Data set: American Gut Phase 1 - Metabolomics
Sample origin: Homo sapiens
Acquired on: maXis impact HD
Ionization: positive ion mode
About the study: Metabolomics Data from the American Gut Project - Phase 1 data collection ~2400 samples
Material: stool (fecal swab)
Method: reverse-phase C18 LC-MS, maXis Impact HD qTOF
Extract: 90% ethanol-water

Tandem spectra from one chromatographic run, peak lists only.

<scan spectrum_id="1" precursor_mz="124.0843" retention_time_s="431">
<MZ>124.0871 83.0618 121.0437 95.0667 82.9084</MZ>
<relInt>100 10 5 4 2</relInt>
</scan>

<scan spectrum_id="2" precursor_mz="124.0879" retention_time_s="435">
<MZ>124.0855 108.0559</MZ>
<relInt>100 6</relInt>
</scan>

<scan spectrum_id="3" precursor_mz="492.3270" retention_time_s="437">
<MZ>283.2647 171.1355 284.2658 89.0604 133.0847 239.2349 177.1127 188.0994 95.0836 172.1396</MZ>
<relInt>100 25 17 10 7 7 6 5 5 5</relInt>
</scan>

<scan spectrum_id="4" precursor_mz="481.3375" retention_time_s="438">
<MZ>283.2628 284.2667 133.0850 89.0590 177.1088 80.0550 95.0842 221.1363 285.2677 199.1261</MZ>
<relInt>100 24 24 23 14 5 4 3 3 3</relInt>
</scan>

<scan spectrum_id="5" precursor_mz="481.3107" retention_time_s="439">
<MZ>283.2620 481.3065 133.0842 89.0597 284.2656 177.1109 221.1358 239.2371 87.0445 95.0836</MZ>
<relInt>100 96 22 18 18 13 5 4 3 3</relInt>
</scan>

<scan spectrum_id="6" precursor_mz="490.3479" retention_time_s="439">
<MZ>283.2621 284.2671 488.2941 177.1102 488.7900 166.0916 239.2323 133.0842 188.1066 85.1026</MZ>
<relInt>100 21 11 6 6 6 4 4 3 3</relInt>
</scan>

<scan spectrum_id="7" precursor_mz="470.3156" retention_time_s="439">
<MZ>283.2622 284.2640 470.3141 89.0599 166.0886 133.0858 134.0856 144.0734 188.0804 188.1026</MZ>
<relInt>100 12 11 8 5 4 3 3 3 3</relInt>
</scan>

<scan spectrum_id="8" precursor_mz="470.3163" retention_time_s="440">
<MZ>283.2635 284.2680 239.2356 89.0597 133.0851 285.2695 470.3140 188.1000 109.1029 283.2127</MZ>
<relInt>100 25 13 9 7 7 7 6 5 4</relInt>
</scan>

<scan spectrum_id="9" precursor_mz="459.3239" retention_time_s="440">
<MZ>283.2614 89.0599 133.0851 284.2656 177.1117 175.1001 87.0431 221.1403 107.0702 239.2346</MZ>
<relInt>100 27 22 21 14 5 4 3 3 3</relInt>
</scan>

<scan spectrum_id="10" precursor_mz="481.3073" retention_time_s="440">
<MZ>481.3078 283.2629 284.2659 89.0594 133.0853 177.1122 479.3294 239.2376 221.1377 131.0710</MZ>
<relInt>100 29 6 4 3 3 2 2 1 1</relInt>
</scan>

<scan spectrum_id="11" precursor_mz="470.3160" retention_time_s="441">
<MZ>283.2625 284.2668 239.2381 470.3168 89.0593 177.1113 133.0848 240.2395 377.2171 285.2647</MZ>
<relInt>100 21 13 8 7 6 4 4 4 3</relInt>
</scan>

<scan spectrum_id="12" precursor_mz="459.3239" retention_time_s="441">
<MZ>283.2627 89.0598 133.0844 284.2667 221.1400 177.1095 155.1022 239.2338 243.1500 135.0999</MZ>
<relInt>100 27 25 18 7 6 3 3 2 2</relInt>
</scan>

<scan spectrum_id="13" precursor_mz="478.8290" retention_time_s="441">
<MZ>283.2626 284.2660 133.0829 89.0587 221.1385 188.1054 255.2297 95.0869 285.2657 177.1127</MZ>
<relInt>100 23 17 10 8 7 6 6 4 4</relInt>
</scan>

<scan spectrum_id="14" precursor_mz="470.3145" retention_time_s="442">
<MZ>283.2622 284.2683 133.0827 166.0870 199.1665 89.0576 81.0712 239.2374 95.0852 123.1192</MZ>
<relInt>100 37 17 16 11 9 8 8 8 7</relInt>
</scan>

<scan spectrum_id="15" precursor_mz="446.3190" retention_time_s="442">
<MZ>283.2634 444.2717 239.2382 284.2637 133.0795 444.7691 95.0885 89.0615 255.2316 107.0772</MZ>
<relInt>100 17 13 12 11 11 11 10 8 7</relInt>
</scan>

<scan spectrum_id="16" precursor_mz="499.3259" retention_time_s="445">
<MZ>499.3216 133.0854 309.2764 89.0596 497.2752 87.0427 261.2529 321.2736 497.3078 497.3507</MZ>
<relInt>100 17 12 11 8 6 6 5 5 5</relInt>
</scan>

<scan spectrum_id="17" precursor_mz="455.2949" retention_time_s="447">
<MZ>455.2945 452.5298 98.9756 267.2072 89.0609 453.3116 453.4040 109.1020 288.1358 313.2704</MZ>
<relInt>100 11 9 7 7 7 6 6 6 5</relInt>
</scan>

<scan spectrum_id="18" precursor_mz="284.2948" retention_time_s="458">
<MZ>284.2917 115.0753 242.2878 149.1358 171.1461 247.2376 207.2157 85.1014 104.9907 167.1250</MZ>
<relInt>100 8 8 8 8 8 7 6 6 6</relInt>
</scan>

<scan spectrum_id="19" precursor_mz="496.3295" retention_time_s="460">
<MZ>494.5680 496.3277 255.2313 98.9828 493.3073 188.0977 115.0710 160.1173 89.0599 437.2432</MZ>
<relInt>100 47 16 12 12 7 6 6 6 6</relInt>
</scan>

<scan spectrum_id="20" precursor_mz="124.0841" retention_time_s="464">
<MZ>124.0863 81.0672 83.0591</MZ>
<relInt>100 3 3</relInt>
</scan>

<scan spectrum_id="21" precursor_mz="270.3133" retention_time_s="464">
<MZ>270.3162 102.0905 230.1397 200.1108 252.2316 189.1156</MZ>
<relInt>100 12 8 5 5 4</relInt>
</scan>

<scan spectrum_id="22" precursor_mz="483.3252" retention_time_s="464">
<MZ>483.3302 481.3483 363.3169 480.3313 249.1146 139.1433 98.9870 389.0173 89.0562 227.1880</MZ>
<relInt>100 67 5 4 4 4 4 4 4 4</relInt>
</scan>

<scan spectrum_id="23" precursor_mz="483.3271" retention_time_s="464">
<MZ>483.3298 481.3478 480.5550 481.2520 131.0999 279.2350 480.3837 450.2305 89.0585 446.0965</MZ>
<relInt>100 79 4 4 3 3 2 2 2 2</relInt>
</scan>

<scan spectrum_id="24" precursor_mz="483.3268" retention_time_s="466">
<MZ>481.3473 483.3286 481.2921 150.0885 423.2140 329.2595 166.0924 267.1713 304.7472 425.3278</MZ>
<relInt>100 38 10 4 4 4 3 3 3 3</relInt>
</scan>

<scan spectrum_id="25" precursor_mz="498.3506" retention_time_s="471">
<MZ>311.2938 312.2978 133.0848 89.0592 495.3227 498.3473 177.1113 495.8320 175.0935 221.1390</MZ>
<relInt>100 30 30 27 16 14 13 11 6 6</relInt>
</scan>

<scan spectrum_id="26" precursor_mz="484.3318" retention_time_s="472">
<MZ>311.2936 312.2978 481.3481 313.2997 441.2797 95.0871 232.1022 171.1384 267.2753 254.1394</MZ>
<relInt>100 16 12 8 7 6 6 5 5 5</relInt>
</scan>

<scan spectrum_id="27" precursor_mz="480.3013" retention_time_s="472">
<MZ>311.2959 312.2990 480.2946 89.0576 133.0900 347.0354 243.1480 221.1320 397.2447 327.3282</MZ>
<relInt>100 30 21 11 9 7 6 6 6 5</relInt>
</scan>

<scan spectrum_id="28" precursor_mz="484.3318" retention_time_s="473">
<MZ>311.2929 312.2963 89.0604 133.0869 267.2737 109.1007 85.1017 166.0871 210.1174 199.1187</MZ>
<relInt>100 26 7 5 5 5 4 4 3 3</relInt>
</scan>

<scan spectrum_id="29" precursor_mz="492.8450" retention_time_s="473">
<MZ>311.2937 312.2971 89.0585 133.0853 177.1107 267.2648 102.0680 221.1366 155.0986 484.3332</MZ>
<relInt>100 21 18 16 15 5 4 3 3 3</relInt>
</scan>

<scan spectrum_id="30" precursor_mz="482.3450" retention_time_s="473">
<MZ>311.2934 312.2958 89.0600 480.8057 267.2740 480.2951 377.2144 85.1003 95.0830 177.1096</MZ>
<relInt>100 20 11 6 6 6 5 5 5 4</relInt>
</scan>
